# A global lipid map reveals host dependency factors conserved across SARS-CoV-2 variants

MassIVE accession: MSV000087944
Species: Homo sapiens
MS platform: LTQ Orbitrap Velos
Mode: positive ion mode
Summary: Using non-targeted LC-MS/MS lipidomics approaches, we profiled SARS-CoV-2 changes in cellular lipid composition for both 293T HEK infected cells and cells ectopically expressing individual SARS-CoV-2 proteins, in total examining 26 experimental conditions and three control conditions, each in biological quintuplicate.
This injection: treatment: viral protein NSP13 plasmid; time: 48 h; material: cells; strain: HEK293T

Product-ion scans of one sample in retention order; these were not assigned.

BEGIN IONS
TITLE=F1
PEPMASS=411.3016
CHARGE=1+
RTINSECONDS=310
117.0286 999
326.1870 212
351.0375 193
393.3468 181
394.3048 118
375.3575 58
280.1946 39
271.0688 37
374.3772 31
228.9769 27
329.0890 26
295.2734 22
376.2278 20
354.2933 19
352.2807 18
297.2511 17
164.9550 16
355.3373 13
151.0884 12
136.9852 11
353.4040 10
END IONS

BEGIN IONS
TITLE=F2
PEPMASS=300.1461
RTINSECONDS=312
300.1461 999
90.0554 241
282.2441 119
211.2066 42
240.2350 8
155.9138 7
125.0447 7
162.8151 7
113.1305 6
100.0121 6
END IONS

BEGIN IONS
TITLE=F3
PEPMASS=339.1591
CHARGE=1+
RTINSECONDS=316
339.1591 999
142.9392 964
135.1175 22
274.9760 22
229.0007 13
324.0065 13
95.0859 13
261.1807 12
248.1003 11
END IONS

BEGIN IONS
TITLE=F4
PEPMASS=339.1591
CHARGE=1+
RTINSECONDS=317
142.9482 999
321.3101 974
265.2062 404
278.3091 150
320.3724 121
183.1119 111
293.2904 109
303.3058 106
264.2761 102
129.0308 94
123.1180 90
281.1339 85
163.1017 76
298.1310 71
165.1162 66
185.1603 64
135.1204 52
191.2155 49
184.1998 35
193.1866 30
152.1719 30
237.8496 27
304.3190 24
72.9592 23
283.3323 22
145.0719 18
139.1475 15
124.0857 14
120.9994 14
254.1122 13
101.0998 10
END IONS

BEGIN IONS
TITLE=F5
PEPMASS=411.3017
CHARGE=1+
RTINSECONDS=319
117.0829 999
394.3451 117
353.3610 71
351.1491 56
116.0283 37
251.2439 34
369.1106 30
223.1746 29
338.3849 28
249.0109 27
326.3130 23
352.2765 23
329.1763 21
271.2147 20
288.8070 18
164.9431 17
383.4341 13
392.3720 13
349.4291 13
146.1682 11
237.0874 10
END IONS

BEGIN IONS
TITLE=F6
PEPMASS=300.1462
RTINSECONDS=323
300.1459 999
282.2449 8
268.0814 7
100.0211 7
268.3361 7
114.0211 7
248.7280 6
250.0343 6
END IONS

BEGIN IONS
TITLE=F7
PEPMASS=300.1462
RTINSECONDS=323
283.3106 999
258.2729 226
241.2754 223
268.2188 121
101.0933 119
143.0328 89
205.1981 84
273.1870 71
144.0964 65
227.1792 54
244.2889 54
281.0194 52
119.1551 49
271.2721 32
255.3107 30
139.1689 20
106.0270 16
END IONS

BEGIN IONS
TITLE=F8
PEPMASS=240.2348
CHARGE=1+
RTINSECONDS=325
223.2204 999
166.1695 901
100.1316 398
122.1298 202
155.1797 188
123.1422 178
98.1115 171
124.9985 147
173.0793 35
END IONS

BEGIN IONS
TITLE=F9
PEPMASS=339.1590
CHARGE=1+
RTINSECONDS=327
339.1587 999
142.9391 963
123.1175 16
97.1015 13
189.9177 12
264.7849 12
177.0735 12
264.0949 11
END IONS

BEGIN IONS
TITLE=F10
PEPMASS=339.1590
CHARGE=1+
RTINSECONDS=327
142.8526 999
321.3940 520
320.7220 134
247.3067 84
111.1445 83
304.2727 77
278.3163 72
293.2645 71
254.9708 66
84.0932 66
322.3512 62
213.1897 58
281.0489 57
295.3037 55
257.0244 55
138.9079 53
311.2632 51
157.1837 43
121.0786 42
150.1590 42
245.1570 37
270.2863 37
173.0814 33
325.1346 32
253.2610 25
307.0783 24
191.1904 22
149.1848 18
222.2495 17
283.3074 17
263.3224 16
195.2289 14
108.9991 14
END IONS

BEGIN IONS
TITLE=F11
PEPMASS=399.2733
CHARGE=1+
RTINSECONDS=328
299.2136 999
338.3763 194
339.1425 176
199.1255 173
381.3581 169
255.2227 141
341.3714 61
382.1260 60
358.2691 53
297.2475 45
311.3502 41
300.2236 39
130.1078 34
111.0639 31
273.2712 24
363.2580 22
343.0656 21
251.2015 20
275.1549 18
208.2023 15
202.9679 14
252.9044 13
263.2115 13
287.2254 12
209.2650 12
211.2675 10
END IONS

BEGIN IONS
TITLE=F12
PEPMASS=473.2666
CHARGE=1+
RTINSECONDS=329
240.9047 999
456.5044 948
408.8981 291
339.2857 286
412.7315 275
454.7487 269
413.3428 260
313.2557 230
417.3984 190
400.4020 172
429.2375 151
355.1577 148
276.9743 146
373.1733 127
197.1533 126
333.3101 125
368.3079 122
259.0303 119
189.0786 109
353.4099 87
393.2125 77
385.3957 61
415.3994 60
278.9515 59
357.2815 55
441.3141 51
257.0305 49
375.2842 48
361.3952 41
191.0832 35
295.0532 35
437.7652 34
241.9233 27
187.1777 27
155.1781 25
181.2229 24
END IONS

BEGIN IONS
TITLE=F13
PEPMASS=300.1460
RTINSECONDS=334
300.1458 999
139.1857 8
259.9384 8
274.8825 8
187.9015 7
276.7806 7
133.9096 7
180.2185 7
234.7601 7
END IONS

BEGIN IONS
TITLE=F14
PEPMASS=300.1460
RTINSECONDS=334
283.2855 999
238.1184 859
282.3482 641
72.0747 127
268.2331 112
241.2336 93
95.0985 87
281.2561 76
212.9915 55
99.0882 53
253.2464 48
85.1141 36
181.1437 33
139.0175 31
121.0305 27
264.2836 22
81.0921 19
102.0962 18
169.0402 18
183.1769 18
195.1985 15
284.1372 12
116.0099 12
73.8838 12
END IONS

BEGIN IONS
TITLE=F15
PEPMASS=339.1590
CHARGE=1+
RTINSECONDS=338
142.9963 999
107.1229 71
281.2353 70
153.1371 65
225.2086 64
278.3294 58
134.9729 51
167.1613 47
121.1320 46
311.0528 38
279.3026 37
111.1379 37
269.3151 37
152.1481 31
181.1217 31
275.1330 31
81.1101 29
205.0930 28
125.0978 28
110.0775 26
199.2229 25
163.1157 24
227.2048 22
295.3326 20
171.1579 20
319.3399 18
145.0363 16
177.1875 15
282.2180 15
147.1458 13
151.0793 11
END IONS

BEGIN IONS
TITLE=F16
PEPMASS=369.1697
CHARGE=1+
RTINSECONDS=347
327.3078 999
351.3997 728
197.1587 342
283.2735 230
235.2558 168
143.0306 156
360.2821 122
282.3180 103
162.1135 101
337.1468 100
214.0088 89
313.3740 87
272.2702 72
205.1941 67
223.1111 66
287.0129 65
173.1479 56
322.3532 43
220.0807 43
323.3562 40
259.3065 37
295.3106 33
293.2812 29
112.9987 24
140.8791 22
241.2902 20
END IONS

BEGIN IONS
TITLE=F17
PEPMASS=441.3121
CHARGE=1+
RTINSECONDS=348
315.1350 999
383.0223 317
424.3347 106
335.1909 101
117.0658 97
423.4123 95
291.2646 71
133.1582 65
283.1607 49
177.0732 46
227.1859 45
418.2007 45
269.2627 43
409.1696 42
303.0882 39
315.8882 32
226.0285 29
165.1338 25
121.0216 24
209.1874 21
287.2847 21
301.2968 20
406.1548 20
425.0044 19
224.9687 18
311.1781 16
271.2467 15
400.2664 14
175.1467 14
240.2581 14
393.2462 13
355.1217 13
183.0589 13
356.0591 13
323.0840 12
221.1747 12
END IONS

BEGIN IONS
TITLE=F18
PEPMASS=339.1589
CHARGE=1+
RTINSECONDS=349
142.9271 999
321.2642 269
265.3324 158
322.3138 127
303.2668 122
199.2355 42
184.1927 39
121.1437 36
279.2142 36
225.1555 34
237.0835 33
109.0814 30
191.0572 28
267.1766 27
177.1585 26
209.1983 25
280.0980 25
135.0907 24
227.2591 24
97.0920 22
139.0778 22
167.1834 22
239.3036 21
295.2185 19
320.3456 19
156.9687 19
298.1953 17
283.2763 17
311.2310 17
297.1221 16
268.3314 15
246.1181 11
301.9848 11
123.0253 10
END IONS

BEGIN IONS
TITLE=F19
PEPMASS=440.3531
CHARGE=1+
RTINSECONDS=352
423.4436 999
422.4377 417
146.1527 369
399.2598 340
380.2282 128
328.1344 127
431.9659 109
382.1924 86
421.1448 82
389.3542 57
188.1694 55
410.4395 50
394.4097 48
371.3353 47
161.0728 44
378.2980 41
361.0676 40
367.1975 38
271.2352 35
302.1853 34
406.3484 32
354.1755 31
350.1903 30
398.2977 30
158.9980 29
118.0702 28
149.1023 28
243.9553 28
373.3383 27
339.2961 25
397.6861 24
347.3596 23
405.2890 20
102.1271 19
352.2896 18
358.0979 17
END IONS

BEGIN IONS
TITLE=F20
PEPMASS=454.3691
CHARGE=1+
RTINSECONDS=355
437.4259 999
436.2682 703
369.2831 237
412.9190 190
240.8170 151
372.3520 142
395.3008 116
226.0280 115
373.2770 95
214.2171 86
160.1558 85
257.0227 76
308.2885 68
158.2017 65
394.2572 60
235.2479 59
339.2704 57
371.3880 54
356.2723 54
364.2878 52
379.3823 48
184.1105 48
146.1512 47
283.1617 43
221.2730 40
396.4249 37
378.3449 36
258.9555 35
342.3475 35
295.1551 33
365.4531 32
171.1031 29
351.4260 28
186.2038 27
222.2403 25
185.1434 23
END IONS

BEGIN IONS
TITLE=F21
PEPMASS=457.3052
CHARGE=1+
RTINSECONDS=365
201.0605 999
322.1826 795
261.7921 779
300.8306 741
176.2207 738
418.4446 730
124.0571 723
308.2815 709
119.0289 695
259.2992 678
261.8405 667
259.8682 644
336.8991 634
288.0172 627
93.9928 593
END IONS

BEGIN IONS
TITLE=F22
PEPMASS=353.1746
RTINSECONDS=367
142.8661 999
335.2162 234
281.2695 102
279.2623 46
220.2114 36
183.2116 35
324.6600 28
292.3316 27
123.0629 23
236.0884 23
293.1866 22
101.0991 21
180.1790 21
317.1653 20
333.8464 19
307.2952 18
237.2706 18
270.9851 17
336.1377 16
172.1684 14
147.1113 14
135.1282 13
185.0350 12
295.2608 12
174.1794 12
END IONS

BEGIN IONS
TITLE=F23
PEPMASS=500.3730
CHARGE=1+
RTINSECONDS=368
102.1281 999
359.2609 117
323.9912 51
349.3002 47
178.0381 46
309.2921 44
473.3543 43
340.3241 41
195.2340 41
253.9548 40
301.1982 40
473.0723 39
337.9868 38
98.0739 37
END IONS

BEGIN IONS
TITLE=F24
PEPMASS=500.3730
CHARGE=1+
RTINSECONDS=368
359.3418 999
483.3583 362
482.4964 186
442.3042 147
441.2782 143
399.3834 143
357.2657 124
271.2317 98
468.4402 69
291.0778 62
102.1206 56
355.2524 53
379.1209 46
440.4374 45
465.4239 45
198.1328 41
361.8164 39
293.1867 34
229.1867 33
447.1309 29
458.5236 28
370.2774 26
155.0904 26
415.2664 25
335.3250 25
491.4868 25
332.3456 24
257.2728 24
285.1607 23
484.4577 22
310.2314 21
353.3697 20
355.9368 20
323.3220 19
324.2505 19
286.1736 18
END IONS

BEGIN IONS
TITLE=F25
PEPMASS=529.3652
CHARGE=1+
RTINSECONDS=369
391.3845 999
511.4332 167
390.7344 139
512.3968 93
471.3829 27
389.3922 16
470.6601 15
510.7928 15
END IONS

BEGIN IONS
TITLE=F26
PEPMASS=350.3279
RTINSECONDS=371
333.3045 999
218.1338 600
171.1062 589
332.3544 115
115.0821 54
312.3789 35
143.0688 31
273.1880 18
174.0503 17
86.0113 16
194.0041 16
149.1200 16
172.1736 13
199.1775 12
292.1496 12
248.2592 11
123.1256 11
137.1091 10
315.1392 10
END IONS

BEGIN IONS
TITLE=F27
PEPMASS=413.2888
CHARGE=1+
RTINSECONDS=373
353.1432 999
395.2364 551
413.2845 492
355.2118 456
372.3080 298
203.0676 175
331.0618 166
396.4769 164
404.4637 121
181.0078 107
185.0227 96
369.4153 93
193.0741 92
287.2240 91
269.1894 89
334.2439 82
327.3980 78
381.2664 78
209.0937 78
111.0910 76
163.1213 75
275.2183 74
313.2331 71
273.3098 70
345.9403 60
353.7758 56
141.1824 53
285.2636 52
101.1084 50
250.2600 45
255.3192 45
251.2223 43
360.2552 43
368.1433 42
213.1203 41
386.3642 39
END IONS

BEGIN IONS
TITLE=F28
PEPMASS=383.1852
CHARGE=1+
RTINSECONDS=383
271.1844 999
365.3381 124
303.2921 122
107.0680 45
366.3643 43
337.3088 36
222.1736 31
347.2885 30
357.2380 30
295.1730 23
277.2892 20
364.4050 19
207.1247 19
177.1818 19
346.3214 18
142.9548 17
293.2068 16
263.3096 15
187.0508 14
269.2014 14
325.0554 13
300.0355 12
267.1036 11
338.8364 10
323.2273 10
END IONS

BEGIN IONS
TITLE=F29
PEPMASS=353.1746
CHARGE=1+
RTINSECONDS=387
142.9375 999
336.3203 304
335.3203 148
279.3214 77
292.3466 49
220.1719 28
241.2862 22
156.1797 19
109.1474 18
225.1586 16
306.2941 15
209.1898 14
195.1941 14
201.2033 12
207.1976 11
314.3595 10
END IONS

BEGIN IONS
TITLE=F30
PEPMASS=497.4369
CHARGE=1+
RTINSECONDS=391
480.4375 999
479.4760 366
441.2249 69
186.1358 68
184.0576 61
478.7372 41
419.1219 37
435.5061 29
461.7170 29
409.1095 27
229.1757 21
353.2487 21
155.1886 21
185.1430 20
488.5085 19
131.1741 18
137.1614 16
329.3448 15
465.5008 14
424.4359 14
401.4197 13
196.0583 13
442.3276 12
282.2659 12
END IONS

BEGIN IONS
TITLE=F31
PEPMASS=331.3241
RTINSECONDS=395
270.2714 999
269.2683 293
268.2655 109
126.9029 13
270.1447 13
199.1942 13
276.9231 12
129.0784 12
161.9476 12
156.9655 12
200.8528 12
226.2261 11
113.0032 11
215.8046 11
END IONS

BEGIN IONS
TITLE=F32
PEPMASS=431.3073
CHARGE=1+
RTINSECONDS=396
413.0981 999
413.9353 745
343.1571 601
209.0243 434
319.0594 400
321.1342 337
390.2908 315
311.2211 294
422.7075 288
370.8035 265
321.9854 205
357.1425 195
389.1725 188
221.0370 172
333.3877 172
238.2667 162
298.3556 147
362.8824 123
387.2613 122
297.3416 118
163.1372 108
341.1635 108
211.0887 99
247.1458 97
337.3236 91
195.1114 83
359.3869 81
419.9263 76
277.1494 75
408.2706 66
346.9449 65
349.6814 64
165.1813 64
317.0136 62
218.8734 48
191.1842 46
END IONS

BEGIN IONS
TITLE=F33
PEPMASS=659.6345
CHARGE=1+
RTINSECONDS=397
642.5515 999
577.1813 832
641.4813 319
460.4296 311
330.1420 277
221.1306 271
648.3818 269
481.2733 257
374.3611 251
601.4354 227
515.3587 179
599.5733 176
386.9255 174
517.2753 160
574.1887 158
617.6414 154
538.4341 141
625.4968 139
569.3582 138
565.6493 133
600.3011 126
582.2378 119
491.1346 117
559.3799 110
516.4781 110
591.2277 103
459.3075 102
589.6071 97
478.6546 93
391.4680 92
393.1715 92
523.3612 91
520.1157 88
427.2800 84
419.4645 81
550.4755 77
END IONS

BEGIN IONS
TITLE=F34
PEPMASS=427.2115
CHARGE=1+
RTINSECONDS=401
409.4848 999
269.2847 928
366.3608 820
367.3462 751
345.0059 456
111.1107 350
410.3795 317
318.8463 261
418.7802 208
329.3530 195
315.2214 164
129.1194 162
141.1749 160
339.2045 157
369.2690 139
297.2265 126
156.2014 118
287.2435 99
381.4294 93
408.4749 87
155.1464 84
382.3207 66
251.1588 53
309.0872 50
151.1508 50
349.3521 47
281.3437 46
352.3606 44
340.2538 43
386.2826 41
282.3138 41
243.1219 40
298.2919 38
390.9393 33
189.1711 31
136.1577 29
END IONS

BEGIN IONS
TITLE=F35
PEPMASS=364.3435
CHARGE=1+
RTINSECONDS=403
303.2294 999
302.2286 118
268.2479 88
275.8587 63
218.0497 61
237.2675 50
178.0640 47
END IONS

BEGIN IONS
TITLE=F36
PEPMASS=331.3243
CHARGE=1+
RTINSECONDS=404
270.2710 999
269.2680 307
268.2644 111
270.3259 12
END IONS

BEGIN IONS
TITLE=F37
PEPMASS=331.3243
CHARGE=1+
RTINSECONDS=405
269.2647 999
270.2587 495
268.2915 204
END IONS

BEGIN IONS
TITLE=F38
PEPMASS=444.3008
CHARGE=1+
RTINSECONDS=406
427.4019 999
426.3144 281
384.3554 206
364.3672 169
386.3391 113
391.2480 100
435.8899 96
366.4019 73
315.2059 69
429.2158 64
299.2847 48
106.1171 44
309.3244 36
435.2860 34
231.1014 30
134.0869 29
224.1764 27
145.0007 24
271.1581 23
221.0822 21
377.1212 21
345.1716 21
399.3025 21
383.3763 20
433.0378 19
356.1620 19
169.1576 18
240.1472 17
291.3475 17
409.4261 16
382.3948 16
164.1165 16
307.2115 12
387.1245 12
300.1432 12
367.8842 11
END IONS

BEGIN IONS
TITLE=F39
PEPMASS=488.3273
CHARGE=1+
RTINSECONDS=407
471.4031 999
470.6743 450
408.4007 173
406.2841 131
371.2876 124
479.4990 93
363.8603 86
378.2819 71
452.4417 68
359.2965 65
445.0063 60
376.4372 57
415.6819 57
469.6988 57
430.9673 56
404.0880 49
420.2562 47
286.2798 46
208.1870 46
391.4808 42
401.2753 41
302.3166 41
445.9914 41
407.3671 38
348.4206 34
429.9677 33
428.3258 31
409.0400 30
167.2014 26
297.0053 25
443.9383 24
362.1642 23
361.1537 23
151.0571 22
148.0378 21
263.0886 20
END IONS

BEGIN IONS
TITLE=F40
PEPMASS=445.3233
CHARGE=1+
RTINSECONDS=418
429.2243 999
428.4256 422
427.4364 287
387.4072 260
385.2809 166
149.1828 140
426.6961 132
285.9475 117
257.2608 89
169.0870 86
404.3214 85
313.2370 84
389.2375 81
300.3109 78
403.2317 76
341.2104 75
226.1872 73
194.1432 68
254.2782 67
382.4281 61
221.0985 59
411.3428 59
429.8969 55
181.2015 51
437.3317 51
330.4110 45
386.2088 44
135.0766 41
383.2532 32
350.3412 30
223.1849 29
284.1455 27
282.2126 25
369.9576 25
297.0810 25
302.9993 25
END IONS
